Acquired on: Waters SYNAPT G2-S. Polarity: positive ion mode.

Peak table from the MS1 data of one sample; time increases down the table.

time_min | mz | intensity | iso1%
7.16 | 377.228 | 1.9e3 | -
7.16 | 259.094 | 1.8e3 | -
7.16 | 251.102 | 1.6e3 | -
7.16 | 287.096 | 1.5e3 | -
7.16 | 467.223 | 1.4e3 | -
7.16 | 202.057 | 1.4e3 | -
7.16 | 443.105 | 1.4e3 | -
7.16 | 436.080 | 1.1e3 | -
7.16 | 141.019 | 1.1e3 | -
7.16 | 441.085 | 1.1e3 | -
7.16 | 159.029 | 9.2e2 | -
7.16 | 215.143 | 9.0e2 | -
7.16 | 170.997 | 6.7e2 | -
7.16 | 180.062 | 6.4e2 | -
7.16 | 464.280 | 6.1e2 | -
7.16 | 481.237 | 5.0e2 | -
7.16 | 493.239 | 3.7e2 | -
7.22 | 355.262 | 2.7e3 | -
7.22 | 172.976 | 2.7e3 | -
7.22 | 523.282 | 1.4e3 | -
7.22 | 308.206 | 1.3e3 | -
7.22 | 403.104 | 9.8e2 | -
7.22 | 297.184 | 4.1e2 | -
7.28 | 279.231 | 2.7e3 | -
7.28 | 191.180 | 1.2e3 | -
7.28 | 383.168 | 8.3e2 | -
7.28 | 193.131 | 2.4e2 | -
7.36 | 469.239 | 1.0e3 | -
7.36 | 195.911 | 3.0e2 | -
7.42 | 419.203 | 1.7e3 | -
7.42 | 117.960 | 8.6e2 | -
7.42 | 353.195 | 4.2e2 | -
7.42 | 201.072 | 3.8e2 | -
7.49 | 237.148 | 2.2e3 | -
7.49 | 405.223 | 1.4e3 | -
7.49 | 493.276 | 1.3e3 | 27
7.49 | 273.166 | 6.1e2 | -
7.49 | 507.253 | 3.0e2 | -
7.55 | 537.303 | 5.7e2 | -
7.55 | 165.991 | 5.0e2 | -
7.55 | 112.967 | 4.5e2 | -
7.55 | 471.231 | 3.1e2 | -
7.63 | 293.209 | 8.3e2 | -
7.63 | 305.153 | 2.4e2 | -
7.63 | 158.098 | 2.3e2 | -
7.63 | 251.160 | 2.0e2 | -
7.69 | 286.309 | 6.7e2 | -
7.69 | 345.204 | 6.2e2 | -
7.69 | 367.206 | 4.5e2 | -
7.69 | 218.155 | 4.2e2 | -
7.75 | 293.171 | 1.0e3 | -
7.75 | 133.101 | 2.4e2 | -
7.75 | 359.216 | 2.2e2 | -
7.82 | 100.957 | 2.2e3 | -
7.82 | 141.983 | 1.6e3 | -
7.82 | 119.086 | 1.2e3 | -
7.82 | 385.176 | 3.9e2 | -
7.82 | 226.160 | 3.1e2 | -
7.82 | 209.191 | 3.0e2 | -
7.88 | 250.177 | 2.7e2 | -
7.88 | 327.214 | 2.6e2 | -
7.88 | 311.219 | 2.1e2 | -
7.88 | 145.101 | 2.1e2 | -
7.96 | 337.233 | 1.9e3 | -
7.96 | 115.964 | 1.7e3 | -
7.96 | 285.202 | 1.2e3 | -
7.96 | 280.098 | 7.3e2 | -
7.96 | 186.185 | 7.0e2 | -
7.96 | 331.186 | 3.1e2 | -
7.96 | 310.202 | 2.2e2 | -
8.02 | 307.187 | 2.7e3 | 22
8.02 | 253.141 | 2.7e3 | -
8.02 | 114.067 | 2.2e3 | -
8.02 | 303.189 | 1.8e3 | -
8.02 | 124.965 | 1.3e3 | -
8.02 | 105.034 | 7.3e2 | -
8.02 | 237.146 | 5.4e2 | -
8.02 | 315.178 | 3.4e2 | -
8.02 | 156.040 | 3.1e2 | -
8.02 | 288.921 | 2.5e2 | -
8.02 | 116.971 | 2.0e2 | -
8.02 | 271.131 | 1.9e2 | -
8.10 | 351.213 | 9.7e2 | -
8.10 | 259.165 | 5.6e2 | -
8.10 | 143.959 | 4.5e2 | -
8.10 | 102.955 | 3.8e2 | -
8.10 | 140.995 | 3.8e2 | -
8.10 | 235.206 | 2.3e2 | -
8.15 | 367.244 | 7.0e2 | -
8.15 | 305.208 | 3.2e2 | -
8.15 | 101.964 | 3.1e2 | -
8.15 | 134.069 | 2.7e2 | -
8.15 | 175.133 | 2.6e2 | -
8.21 | 436.344 | 8.3e2 | -
8.21 | 325.198 | 8.0e2 | -
8.21 | 230.137 | 2.9e2 | -
8.21 | 339.212 | 2.3e2 | -
8.29 | 301.140 | 1.3e3 | -
8.29 | 321.204 | 8.3e2 | -
8.29 | 126.960 | 7.5e2 | -
8.29 | 174.091 | 4.9e2 | -
8.29 | 337.319 | 3.3e2 | -
8.29 | 201.074 | 3.2e2 | -
8.29 | 153.067 | 2.6e2 | -
8.29 | 142.990 | 1.7e2 | -
8.29 | 107.061 | 1.6e2 | -
8.35 | 445.312 | 1.5e3 | -
8.35 | 329.207 | 9.6e2 | -
8.35 | 100.510 | 6.2e2 | -
8.35 | 304.301 | 5.0e2 | -
8.35 | 383.183 | 3.9e2 | -
8.35 | 132.055 | 2.8e2 | -
8.35 | 221.076 | 2.0e2 | -
8.35 | 290.074 | 2.0e2 | -
8.35 | 215.889 | 2.0e2 | -
8.43 | 249.182 | 8.1e2 | -
8.43 | 291.192 | 6.6e2 | -
8.43 | 156.043 | 5.1e2 | -
8.43 | 243.123 | 4.1e2 | -
8.43 | 333.148 | 2.5e2 | -
8.43 | 163.147 | 1.5e2 | -
8.48 | 263.197 | 1.8e3 | 17
8.48 | 293.207 | 5.7e2 | -
8.48 | 143.981 | 2.9e2 | -
8.48 | 339.156 | 2.7e2 | -
8.48 | 315.174 | 2.4e2 | -
8.48 | 140.991 | 2.3e2 | -
8.48 | 108.068 | 2.1e2 | -
8.48 | 209.117 | 1.4e2 | -
8.56 | 163.075 | 1.7e3 | -
8.56 | 105.034 | 1.3e3 | -
8.56 | 383.308 | 5.5e2 | -
8.56 | 311.195 | 4.7e2 | -
8.56 | 317.120 | 3.6e2 | -
8.56 | 164.930 | 1.7e2 | -
8.62 | 313.234 | 2.4e3 | -
8.62 | 395.239 | 1.8e3 | -
8.62 | 282.277 | 1.3e3 | -
8.62 | 277.177 | 1.2e3 | -
8.62 | 351.250 | 2.6e2 | -
8.62 | 133.975 | 2.5e2 | -
8.62 | 275.196 | 2.1e2 | -
8.68 | 517.331 | 1.6e3 | -
8.68 | 219.174 | 1.3e3 | -
8.68 | 605.384 | 9.1e2 | -
8.68 | 399.248 | 4.4e2 | -
8.76 | 279.192 | 2.8e3 | -
8.76 | 317.115 | 2.7e3 | -
8.76 | 277.213 | 1.9e3 | 29
8.76 | 133.064 | 1.6e3 | -
8.76 | 325.269 | 2.0e2 | -
8.82 | 236.167 | 8.7e2 | -
8.82 | 639.379 | 7.6e2 | -
8.82 | 351.153 | 6.2e2 | -
8.82 | 551.432 | 4.9e2 | -
8.82 | 397.323 | 4.4e2 | -
8.82 | 262.113 | 2.7e2 | -
8.89 | 349.234 | 1.1e3 | -
8.89 | 156.043 | 6.1e2 | -
8.89 | 319.223 | 5.7e2 | -
8.89 | 226.160 | 3.7e2 | -
8.89 | 322.866 | 2.1e2 | -
8.95 | 283.224 | 2.7e3 | -
8.95 | 327.249 | 2.2e3 | -
8.95 | 311.219 | 8.2e2 | -
8.95 | 226.158 | 7.3e2 | -
8.95 | 329.202 | 3.0e2 | -
8.95 | 261.146 | 2.8e2 | -
8.95 | 240.231 | 2.0e2 | -
9.03 | 291.228 | 1.9e3 | 26
9.03 | 550.429 | 1.6e3 | -
9.03 | 345.238 | 1.1e3 | -
9.03 | 227.125 | 3.9e2 | -
9.03 | 663.471 | 3.3e2 | -
9.03 | 152.022 | 2.5e2 | -
9.03 | 303.230 | 2.1e2 | -
9.09 | 363.249 | 1.4e3 | -
9.09 | 321.239 | 1.1e3 | -
9.09 | 242.847 | 8.5e2 | -
9.09 | 278.902 | 2.9e2 | -
9.09 | 324.805 | 2.0e2 | -
9.15 | 343.221 | 7.3e2 | -
9.15 | 282.279 | 6.8e2 | -
9.15 | 420.880 | 4.3e2 | -
9.23 | 228.232 | 2.6e3 | -
9.23 | 305.244 | 1.6e3 | 24
9.23 | 307.224 | 1.0e3 | -
9.23 | 346.787 | 4.0e2 | -
9.23 | 279.155 | 2.9e2 | -
9.23 | 300.884 | 2.9e2 | -
9.23 | 100.076 | 2.8e2 | -
9.23 | 258.820 | 2.7e2 | -
9.23 | 708.806 | 2.1e2 | -
9.28 | 561.395 | 1.9e3 | -
9.28 | 385.152 | 1.1e3 | -
9.28 | 282.220 | 6.6e2 | -
9.28 | 677.472 | 5.7e2 | -
9.28 | 413.288 | 4.3e2 | -
9.28 | 335.221 | 3.8e2 | -
9.28 | 281.075 | 3.7e2 | -
